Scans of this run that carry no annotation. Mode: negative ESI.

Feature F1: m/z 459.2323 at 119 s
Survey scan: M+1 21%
60.9224	2.05
78.9579	4.69
191.1077	23.19
245.0908	23.60
253.0635	10.03
277.2169	5.22
438.9886	1.13
459.2307	100.00

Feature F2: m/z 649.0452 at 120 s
60.9208	2.20
60.9240	3.56
213.0149	2.39
347.0134	1.64
367.0191	1.56
387.0242	2.63
435.0220	16.24
580.0471	2.34
629.0381	3.54
649.0464	100.00

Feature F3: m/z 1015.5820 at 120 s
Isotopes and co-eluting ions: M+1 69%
71.0304	8.81
214.0485	12.61
257.2270	12.08
277.2175	100.00
301.2191	65.58
301.7085	16.94
303.0829	8.29
498.2727	13.23
518.9156	10.10
704.2253	13.24

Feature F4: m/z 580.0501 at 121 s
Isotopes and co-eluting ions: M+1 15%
61.9873	3.40
78.9581	1.04
132.9339	0.78
367.0347	10.19
491.0457	1.86
559.0339	1.21
560.0436	1.94
580.0500	100.00

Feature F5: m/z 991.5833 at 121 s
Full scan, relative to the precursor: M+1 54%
277.2177	100.00
277.2506	6.08
474.2641	11.51
703.3652	4.14
703.4826	6.38
733.1429	4.13

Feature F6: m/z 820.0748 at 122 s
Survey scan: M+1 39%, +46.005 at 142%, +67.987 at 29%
60.9091	9.53
60.9120	8.37
92.9752	7.89
129.0115	5.68
197.1200	7.03
215.0827	100.00
228.8467	6.10
301.7032	14.48
444.1527	6.95
820.0733	38.92

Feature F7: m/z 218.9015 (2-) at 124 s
60.5706	26.83
135.0246	23.95
154.9917	21.00
170.9868	48.48
174.9894	100.00
175.0371	33.01
178.9928	64.00
190.9925	36.29
198.9821	68.43
198.9997	67.62

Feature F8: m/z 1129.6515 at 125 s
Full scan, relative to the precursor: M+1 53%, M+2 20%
122.0192	9.96
242.0769	11.18
252.9109	10.27
277.2177	100.00
283.2446	17.16
327.2332	48.95
375.9458	10.13
502.2953	25.88
552.3177	18.55
883.4780	10.82

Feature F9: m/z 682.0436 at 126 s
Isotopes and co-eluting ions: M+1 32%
54.9655	5.23
143.0107	22.01
213.0146	45.51
219.1131	16.30
229.0109	7.55
453.0336	100.00
502.8955	5.07
650.0502	8.39
682.0438	47.22

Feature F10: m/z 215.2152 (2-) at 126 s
60.5681	19.03
125.8726	29.43
128.9950	17.56
153.1279	37.13
159.0417	22.28
166.9927	45.06
171.1019	30.78
194.9872	100.00
195.0065	25.86
219.1030	45.98

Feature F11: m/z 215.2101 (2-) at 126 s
60.9248	23.80
125.8725	39.56
128.9953	26.49
140.0120	19.78
153.1284	25.31
159.0420	17.80
166.9922	62.34
171.1024	37.28
194.9877	100.00
195.0058	29.20

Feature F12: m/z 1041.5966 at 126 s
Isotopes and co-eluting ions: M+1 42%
214.0492	4.92
277.2180	100.00
474.2643	10.66
703.6819	5.89

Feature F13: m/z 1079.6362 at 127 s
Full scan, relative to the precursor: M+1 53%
76.7945	7.60
99.6919	7.47
165.8591	7.40
215.5646	23.67
215.5904	77.69
252.4255	8.06
277.2174	100.00
301.6587	12.87
354.5979	9.25
502.2979	26.59

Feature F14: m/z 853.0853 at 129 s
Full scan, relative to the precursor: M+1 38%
60.9174	12.62
60.9205	14.26
195.0476	8.62
353.4154	8.91
701.9870	14.43
750.1600	10.00
754.7297	9.20
797.3999	10.32
853.0939	100.00

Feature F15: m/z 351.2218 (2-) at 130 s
79.9563	6.84
94.9799	28.78
192.9910	1.35
215.3800	3.05
215.4067	5.34
301.7049	1.18
333.2094	2.30
351.2216	100.00

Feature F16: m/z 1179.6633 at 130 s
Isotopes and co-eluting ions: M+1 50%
87.0443	13.72
120.8938	13.34
283.2437	35.79
327.2340	100.00
383.8589	19.78
393.3141	16.83
552.3096	41.24
567.1785	17.57
705.1682	44.31

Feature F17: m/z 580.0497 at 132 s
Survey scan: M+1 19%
78.9582	1.05
123.0634	0.88
329.8425	0.95
367.0356	9.52
491.0490	2.02
559.0342	1.64
560.0459	1.93
580.0500	100.00

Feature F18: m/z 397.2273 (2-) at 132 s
79.9562	2.42
87.0078	2.46
96.9592	34.35
122.9750	2.63
216.2316	2.73
216.2575	6.10
351.2915	1.94
376.9859	1.99
379.2854	2.45
397.2277	100.00

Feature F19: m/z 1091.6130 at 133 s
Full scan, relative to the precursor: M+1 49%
201.1823	11.94
283.2445	46.14
292.0399	11.78
301.7035	27.86
327.2336	100.00
439.7795	12.10
524.2804	17.76
871.6365	14.17

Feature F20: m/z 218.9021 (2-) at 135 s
132.9898	17.88
135.0239	17.65
154.9919	17.08
170.9866	40.36
174.9895	100.00
175.0365	33.65
178.9929	66.91
190.9908	28.37
198.9816	47.81
198.9995	69.14

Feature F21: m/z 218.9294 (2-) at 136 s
60.9247	33.26
135.0249	18.82
170.9873	37.21
174.9891	88.42
178.9927	58.21
190.9916	25.67
198.9824	39.29
199.0000	60.74
215.0338	100.00
215.0603	90.42

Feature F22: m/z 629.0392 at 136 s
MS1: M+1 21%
61.9873	11.08
174.2117	1.61
217.2281	10.74
217.2546	3.56
501.0107	2.38
629.0398	100.00

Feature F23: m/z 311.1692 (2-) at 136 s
57.0335	2.80
60.6425	1.28
183.0117	7.56
184.0199	1.91
217.2248	6.25
267.2706	2.72
271.0010	1.86
290.9836	5.82
293.2131	2.24
311.1696	100.00

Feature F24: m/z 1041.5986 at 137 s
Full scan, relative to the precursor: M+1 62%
74.9879	7.03
170.8051	9.00
215.2232	84.28
215.2484	12.38
277.2180	100.00
301.7009	11.35
337.2998	7.61
384.9579	8.42
437.0703	7.19
474.2633	12.48

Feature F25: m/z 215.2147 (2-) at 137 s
125.8720	48.56
128.9950	20.99
153.1271	22.53
157.8627	22.55
166.9928	56.30
171.1021	22.81
194.9876	100.00
195.0061	21.80
197.1181	21.64
219.0998	38.83

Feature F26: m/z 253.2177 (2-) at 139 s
60.5971	0.83
83.0493	0.53
116.9954	0.51
185.0019	0.52
204.9890	1.06
209.1921	0.58
212.9967	0.86
218.2053	2.65
232.9840	1.65
253.2175	100.00

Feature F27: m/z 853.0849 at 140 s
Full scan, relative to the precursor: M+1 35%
60.9198	31.54
420.6652	11.07
702.3238	11.70
702.4406	21.33
853.0906	100.00

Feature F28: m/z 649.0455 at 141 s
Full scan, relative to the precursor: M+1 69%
78.9580	4.11
200.8800	1.61
213.0138	4.60
318.2200	1.55
347.0167	2.99
367.0191	1.90
435.0226	21.52
580.0544	1.98
629.0413	3.33
649.0461	100.00

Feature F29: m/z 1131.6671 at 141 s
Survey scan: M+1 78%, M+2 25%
233.2173	10.47
279.2332	100.00
301.7159	22.05
327.2336	32.52
504.3162	13.99
687.2665	11.58
704.5108	14.04
704.6279	22.61

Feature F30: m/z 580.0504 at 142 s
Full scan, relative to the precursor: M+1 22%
90.0218	0.70
133.9997	0.68
187.8633	0.69
347.0290	1.04
351.7186	0.69
367.0348	9.90
491.0482	1.61
559.0396	2.16
560.0422	1.11
580.0499	100.00

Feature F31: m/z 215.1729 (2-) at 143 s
125.8726	50.42
128.9951	27.69
153.1280	29.15
159.0418	26.20
166.9921	69.42
171.1022	25.90
182.8602	28.57
194.9873	100.00
195.0064	23.66
197.1187	26.88

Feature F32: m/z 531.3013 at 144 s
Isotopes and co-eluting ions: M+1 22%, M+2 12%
59.0129	1.39
60.9222	3.96
78.9580	1.51
96.9591	6.81
149.9568	1.32
215.0485	3.50
215.0735	16.66
306.2393	1.27
475.8792	1.29
531.3002	100.00

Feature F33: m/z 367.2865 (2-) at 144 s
96.9591	9.48
216.5296	3.91
216.5559	7.90
279.0251	3.01
305.2849	5.42
323.2966	27.20
327.0037	5.17
347.0144	10.17
349.2751	25.76
367.2859	100.00

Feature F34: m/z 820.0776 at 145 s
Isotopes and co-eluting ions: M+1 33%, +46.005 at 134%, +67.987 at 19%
59.1355	16.20
60.9186	29.79
66.2320	18.13
75.8117	15.86
80.6123	16.11
178.8378	16.27
240.5491	15.22
301.6563	47.24
314.5117	16.61
820.0773	100.00

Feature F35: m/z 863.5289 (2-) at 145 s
186.1887	41.41
287.4071	48.41
367.0150	48.94
435.0180	100.00
614.2141	49.29
650.0566	70.89
703.2072	54.47
703.3295	64.68
733.8817	44.44
978.6966	49.01

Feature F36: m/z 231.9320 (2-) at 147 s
99.9249	97.95
100.9327	37.35
115.9199	68.99
116.9277	54.69
129.9354	33.06
142.9434	42.58
143.9514	47.66
175.9415	100.00
186.9337	48.85
187.9417	65.67

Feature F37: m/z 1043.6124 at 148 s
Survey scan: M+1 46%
78.9580	10.53
214.0480	15.08
215.2234	100.00
272.1531	7.91
279.2318	8.51
283.2434	36.52
303.2342	19.64
327.2331	83.01
524.2785	20.69
528.7984	8.11

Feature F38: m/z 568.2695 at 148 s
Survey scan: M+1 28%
78.9581	16.75
152.9952	100.00
171.0058	5.62
215.8332	10.68

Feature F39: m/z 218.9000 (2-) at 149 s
60.9262	24.26
60.9293	29.69
170.9867	53.35
174.9896	100.00
175.0365	31.42
178.9925	67.30
190.9925	33.42
198.9818	37.98
198.9996	80.34
199.0185	25.23

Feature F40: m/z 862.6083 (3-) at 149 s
301.7084	100.00
435.0177	48.88
702.3772	89.26
1755.5409	48.95

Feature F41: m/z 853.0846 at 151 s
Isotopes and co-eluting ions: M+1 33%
60.9252	100.00
104.9844	26.51
112.9846	27.94
194.8147	32.00
213.0153	67.02
703.5526	47.32
703.6655	49.57

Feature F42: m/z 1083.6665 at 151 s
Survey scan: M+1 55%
203.9555	5.02
209.7900	5.08
247.2593	4.66
279.2338	100.00
279.2682	5.27
313.0504	4.92
504.3086	25.66
703.7178	7.68
899.0934	4.97

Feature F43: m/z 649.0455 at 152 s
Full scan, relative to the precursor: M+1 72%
60.9240	4.02
78.9581	4.84
200.8788	1.97
213.0148	3.26
301.7088	4.74
347.0115	3.01
435.0232	20.19
580.0476	2.76
629.0357	2.66
649.0463	100.00

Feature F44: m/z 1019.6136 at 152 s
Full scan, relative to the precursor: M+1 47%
72.0899	7.65
164.0972	7.73
214.0498	9.79
215.2595	38.13
279.2336	10.38
303.2337	100.00
311.2320	7.46
332.3428	8.52
500.2784	16.20
942.7709	8.22

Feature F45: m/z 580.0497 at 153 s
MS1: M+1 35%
120.9929	0.76
240.7264	0.83
367.0350	9.11
386.7874	0.86
471.0317	0.91
491.0484	1.21
511.0503	1.25
559.0351	2.26
560.0421	1.42
580.0500	100.00

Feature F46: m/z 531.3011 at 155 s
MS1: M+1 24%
78.9578	1.90
96.9590	7.17
305.2503	6.18
306.2525	20.36
531.3004	100.00

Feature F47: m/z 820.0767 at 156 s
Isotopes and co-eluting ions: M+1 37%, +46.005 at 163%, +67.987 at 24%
61.9871	13.60
112.0529	15.47
170.0219	23.79
521.2040	13.94
550.0743	14.37
820.0751	100.00

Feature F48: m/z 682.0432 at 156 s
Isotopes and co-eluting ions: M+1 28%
60.9206	8.54
78.9580	4.87
92.9950	6.20
143.0110	23.72
213.0142	35.08
239.0114	8.43
453.0336	100.00
601.8362	4.93
650.0520	10.81
682.0434	55.62

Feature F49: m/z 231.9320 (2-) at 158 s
99.9250	83.64
100.9326	34.38
115.9199	61.96
116.9277	46.04
129.9353	34.03
142.9438	29.37
143.9514	43.75
175.9415	100.00
186.9335	45.70
187.9417	60.25

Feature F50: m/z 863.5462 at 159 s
108.0328	7.12
213.0152	19.06
215.8328	100.00
369.1296	9.42
496.1434	11.02

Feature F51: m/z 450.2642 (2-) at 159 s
60.7558	5.98
78.9579	4.47
196.0378	4.02
215.8308	17.55
253.2175	100.00

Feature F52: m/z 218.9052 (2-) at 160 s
160.8418	16.89
170.9873	34.36
174.9894	100.00
175.0370	40.77
178.9920	41.75
190.9916	35.69
198.9814	41.25
198.9993	81.41
199.0168	18.57
201.8346	19.24

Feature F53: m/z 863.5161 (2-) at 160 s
123.9629	29.37
257.9566	29.98
435.0204	100.00
580.0518	34.57
650.0570	37.00

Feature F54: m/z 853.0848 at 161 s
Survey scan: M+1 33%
59.9308	6.04
122.1133	5.40
213.0147	13.94
396.7049	5.61
853.0887	100.00

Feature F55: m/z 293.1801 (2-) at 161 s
60.8250	2.02
96.9591	48.22
215.3921	10.16
252.9899	3.39
272.9989	2.62
293.1798	100.00

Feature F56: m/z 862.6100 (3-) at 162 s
189.7830	8.81
215.6769	100.00
301.7070	18.35
384.0621	9.39
1826.1104	10.62
2402.2222	9.96

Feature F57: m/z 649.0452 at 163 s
213.0137	2.82
347.0113	2.89
367.0194	2.29
387.0205	2.35
435.0226	17.25
518.9143	1.61
521.0208	1.67
580.0518	3.07
629.0405	3.14
649.0466	100.00

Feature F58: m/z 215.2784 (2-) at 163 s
125.8725	100.00
126.8803	8.39
153.1278	9.55
157.8624	33.84
159.0413	8.56
166.9930	21.68
182.8601	18.02
194.9874	34.40
195.0065	7.44
219.0999	13.83

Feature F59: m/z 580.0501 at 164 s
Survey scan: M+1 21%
82.9826	0.79
168.0432	0.74
355.2644	3.49
367.0355	8.50
463.7542	0.73
471.0249	1.18
491.0463	1.56
559.0383	1.85
560.0407	1.62
580.0502	100.00

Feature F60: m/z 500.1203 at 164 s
125.8725	62.89
126.8802	27.86
141.8677	10.35
155.8835	7.04
157.8628	17.11
168.8914	10.06
216.9009	15.62
259.2433	7.56
303.2332	55.91
427.0908	100.00

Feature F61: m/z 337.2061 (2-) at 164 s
60.7903	1.70
78.7725	1.48
96.9592	30.27
215.5877	11.44
228.9915	1.26
268.9819	1.39
276.9893	1.58
296.9946	1.74
316.9871	3.75
337.2062	100.00

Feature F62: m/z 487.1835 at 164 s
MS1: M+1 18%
73.0398	72.02
78.0021	6.19
85.0397	9.77
259.1071	100.00
305.2486	8.58
487.1842	59.28

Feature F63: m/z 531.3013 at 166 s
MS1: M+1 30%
78.9581	2.84
96.9591	7.01
145.8211	1.90
305.2486	18.77
306.2531	45.73
345.7711	2.02
531.3007	100.00

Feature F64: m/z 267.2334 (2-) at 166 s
98.9547	4.91
98.9621	1.78
135.0305	34.20
206.9872	1.66
216.9888	3.91
217.9360	5.55
221.8433	1.77
226.9932	3.26
247.0011	4.32
267.2334	100.00

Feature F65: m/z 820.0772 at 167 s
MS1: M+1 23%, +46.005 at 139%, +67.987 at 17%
60.9218	30.93
60.9248	34.23
79.9838	16.66
129.1231	15.88
367.6715	15.65
551.6455	15.47
702.1340	22.38
820.0833	100.00

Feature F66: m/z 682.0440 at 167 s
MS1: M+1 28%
92.9947	6.73
143.0107	16.52
213.0148	40.72
219.1147	20.08
239.0114	7.78
255.8670	5.04
359.9613	4.96
453.0334	100.00
650.0448	7.61
682.0427	57.13

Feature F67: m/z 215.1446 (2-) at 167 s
125.8725	100.00
128.9948	8.75
153.1275	8.33
157.8626	31.25
166.9923	23.07
182.8600	22.67
194.9873	40.09
195.0057	8.88
219.0831	9.52
219.1095	10.16

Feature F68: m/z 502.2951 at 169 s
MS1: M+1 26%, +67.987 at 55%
127.8695	74.71
128.8772	34.20
143.8645	14.04
157.8800	7.62
159.8596	16.50
170.8883	9.52
277.2172	26.00
305.2491	76.03
429.0875	100.00
430.0905	8.34

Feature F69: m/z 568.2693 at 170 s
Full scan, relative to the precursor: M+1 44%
78.9580	15.27
150.0412	13.96
152.9953	100.00

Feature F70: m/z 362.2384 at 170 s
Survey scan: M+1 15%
74.0953	0.98
79.9564	6.25
80.9640	3.02
106.9800	4.95
124.0064	1.28
162.8385	1.06
265.9086	0.99
302.9867	1.22
342.9821	1.21
362.2378	100.00

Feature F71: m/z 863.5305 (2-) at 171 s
215.6463	46.51
215.6727	100.00
217.3940	13.45
379.9949	14.39
435.0204	26.64
634.2235	12.66
832.2894	13.34
1045.4554	12.54
1354.9681	12.80
1418.5582	13.33

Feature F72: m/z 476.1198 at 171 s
125.8725	25.63
126.8803	15.01
141.8673	5.57
157.8626	6.96
168.8914	4.08
196.0378	6.01
279.2334	100.00
403.0907	49.34

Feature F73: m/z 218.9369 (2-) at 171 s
60.7696	18.23
160.8418	16.75
170.9862	19.30
174.9900	57.74
175.0370	20.27
178.9924	23.89
190.9910	21.04
198.9814	32.92
198.9998	47.42
215.7369	100.00

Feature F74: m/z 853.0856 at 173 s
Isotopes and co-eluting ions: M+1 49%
62.0343	8.96
213.0148	22.01
219.0202	32.37
246.3076	9.34
353.7368	9.86
507.9297	9.77
732.5651	10.60
853.0843	100.00

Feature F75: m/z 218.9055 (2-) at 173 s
60.6662	36.13
132.9900	27.29
170.9869	43.96
174.9892	100.00
175.0370	39.49
178.9925	59.53
198.9816	46.73
198.9998	60.69
216.8536	31.58
216.8791	77.67

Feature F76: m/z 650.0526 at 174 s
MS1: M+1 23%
154.0615	6.26
213.0141	15.49
215.2680	29.35
301.1672	3.95
348.0200	3.97
435.0220	12.72
436.0233	7.90
548.5720	3.96
581.0405	4.51
650.0510	100.00

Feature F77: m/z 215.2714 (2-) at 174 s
125.8725	100.00
128.9946	12.06
153.1279	16.57
157.8630	33.63
166.9922	32.45
171.1028	12.08
182.8593	33.82
194.9873	61.55
195.0073	17.58
197.1181	16.39

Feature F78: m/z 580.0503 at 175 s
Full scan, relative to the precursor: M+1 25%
78.9581	1.49
301.7063	1.60
347.0283	0.98
355.2659	2.90
367.0358	9.66
472.0334	0.88
491.0425	2.14
559.0401	1.35
560.0436	1.95
580.0501	100.00

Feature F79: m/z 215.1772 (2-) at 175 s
125.8724	100.00
153.1287	24.50
157.8629	27.53
159.0424	19.93
166.9922	55.86
171.1027	25.07
182.8599	51.62
194.9874	81.32
195.0072	23.64
219.1019	29.53

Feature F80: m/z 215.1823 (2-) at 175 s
60.7997	16.81
125.8725	96.94
128.9949	21.99
153.1274	20.48
157.8622	31.39
159.0428	16.95
166.9926	46.64
182.8601	32.55
194.9875	100.00
195.0056	20.07

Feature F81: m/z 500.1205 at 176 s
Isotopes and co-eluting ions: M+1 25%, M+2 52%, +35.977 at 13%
125.8723	56.54
126.8802	27.69
141.8670	11.56
155.8835	5.54
157.8626	13.29
168.8909	5.07
303.2327	12.16
427.0905	100.00
480.0028	4.00

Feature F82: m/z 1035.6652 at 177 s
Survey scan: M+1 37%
81.0062	5.75
223.1187	6.08
236.8650	6.45
244.7331	5.48
255.2335	100.00
330.2210	6.36
403.9175	6.52
480.3101	29.00
965.5247	6.27

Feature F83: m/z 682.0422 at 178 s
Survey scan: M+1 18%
60.9246	8.25
92.9949	4.97
143.0106	20.89
213.0147	38.18
407.0315	4.35
452.0416	4.28
453.0331	100.00
560.5012	4.52
650.0559	8.68
682.0405	43.38

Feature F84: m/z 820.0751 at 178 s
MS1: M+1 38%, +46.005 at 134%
62.0359	10.13
167.1746	9.61
170.0471	9.91
186.7909	10.05
291.8123	11.07
319.8505	11.79
522.4450	10.10
820.0739	100.00

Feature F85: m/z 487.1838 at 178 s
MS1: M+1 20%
60.9255	15.16
73.0397	67.72
103.9197	8.15
173.0582	8.67
180.9356	14.06
201.8623	8.35
259.1068	100.00
370.1317	14.66
442.2390	7.92
487.1829	73.63

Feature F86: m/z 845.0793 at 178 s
212.9440	47.24
224.7808	41.46
258.7326	46.12
316.9253	58.20
432.3300	45.07
456.2143	47.80
845.0856	100.00

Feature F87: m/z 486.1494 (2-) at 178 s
60.7853	10.09
60.7883	12.38
141.9115	14.75
148.9088	23.56
178.9197	10.78
180.9360	66.16
215.5918	100.00
301.7053	15.88
369.1285	88.28
413.1195	26.51

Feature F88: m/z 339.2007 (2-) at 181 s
60.7109	1.07
183.0122	5.51
184.0199	3.30
216.0096	0.91
216.2804	4.20
278.9891	0.56
290.9857	1.06
298.9935	0.79
318.9845	1.59
339.2006	100.00

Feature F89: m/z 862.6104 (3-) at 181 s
2078.2136	100.00

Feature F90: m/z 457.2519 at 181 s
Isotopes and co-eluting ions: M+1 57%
152.9948	2.37
189.1287	8.29
205.1590	3.21
215.7687	13.76
251.0854	1.57
257.8472	1.57
376.9850	2.19
396.9918	1.79
441.2209	1.93
457.2522	100.00

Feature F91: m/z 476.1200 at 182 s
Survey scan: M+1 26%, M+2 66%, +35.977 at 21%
125.8724	52.44
126.8803	26.25
141.8676	9.55
155.8831	5.61
157.8624	13.57
168.8914	7.65
219.0108	5.84
279.2332	35.96
403.0908	100.00

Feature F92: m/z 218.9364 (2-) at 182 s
55.7431	19.04
135.0237	18.93
155.0298	18.75
170.9870	37.22
174.9903	100.00
175.0376	27.03
178.9927	56.21
190.9919	40.51
198.9819	67.13
198.9999	78.44

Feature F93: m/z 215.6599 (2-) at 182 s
60.9238	22.58
125.8727	100.00
153.1277	11.19
157.8621	28.47
159.0416	14.42
166.9929	16.85
171.1022	9.88
194.9871	33.69
195.0055	12.63
197.1172	12.88

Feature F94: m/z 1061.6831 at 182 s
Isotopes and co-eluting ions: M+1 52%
87.0976	12.23
225.8547	12.52
255.2333	98.34
281.2487	100.00
335.7853	13.32
480.3085	17.07
506.3305	23.18
579.3889	13.61
703.7994	15.70
827.9755	13.78

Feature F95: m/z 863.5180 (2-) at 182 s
149.4181	45.19
161.3470	45.88
192.0022	66.42
341.1894	45.02
435.0211	100.00
446.3990	51.24
650.0493	56.91
682.0336	52.97
702.2600	93.20
923.5775	49.51

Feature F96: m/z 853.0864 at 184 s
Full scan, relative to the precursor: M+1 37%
99.9006	9.59
127.9190	11.40
213.0150	18.70
218.9922	20.58
219.0177	39.84
248.7529	11.20
314.1969	13.15
440.1390	12.13
853.0872	100.00

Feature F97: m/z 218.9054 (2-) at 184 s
60.5732	15.45
135.0242	16.96
170.9871	42.96
174.9895	100.00
175.0370	32.36
178.9925	48.92
190.9925	29.30
198.9822	41.22
199.0001	60.62
221.5887	15.86

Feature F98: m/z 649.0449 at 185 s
60.9259	2.63
60.9289	2.95
154.0617	4.78
213.0154	3.25
215.0508	23.44
367.0198	2.01
387.0233	2.01
435.0224	19.14
629.0450	3.00
649.0463	100.00

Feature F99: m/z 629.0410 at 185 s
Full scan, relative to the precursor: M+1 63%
60.9271	4.20
163.8724	1.47
239.9778	1.81
347.0118	2.12
499.7470	1.63
609.0361	2.74
629.0394	100.00

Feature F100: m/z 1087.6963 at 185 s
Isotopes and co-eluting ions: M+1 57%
96.8563	4.02
215.1857	6.56
215.2107	66.50
281.2492	100.00
286.9538	5.27
506.3241	24.52
611.0828	4.70

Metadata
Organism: Danio rerio
Instrument: Thermo Q Exactive HF-X Orbitrap
Preparation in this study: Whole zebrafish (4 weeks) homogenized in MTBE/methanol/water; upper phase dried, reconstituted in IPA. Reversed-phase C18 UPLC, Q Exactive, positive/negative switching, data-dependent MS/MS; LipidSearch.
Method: reversed phase C18, positive/negative switching, lipidomics
Genotype: tango2 mutant
Time: 4 weeks
Material: muscle
Run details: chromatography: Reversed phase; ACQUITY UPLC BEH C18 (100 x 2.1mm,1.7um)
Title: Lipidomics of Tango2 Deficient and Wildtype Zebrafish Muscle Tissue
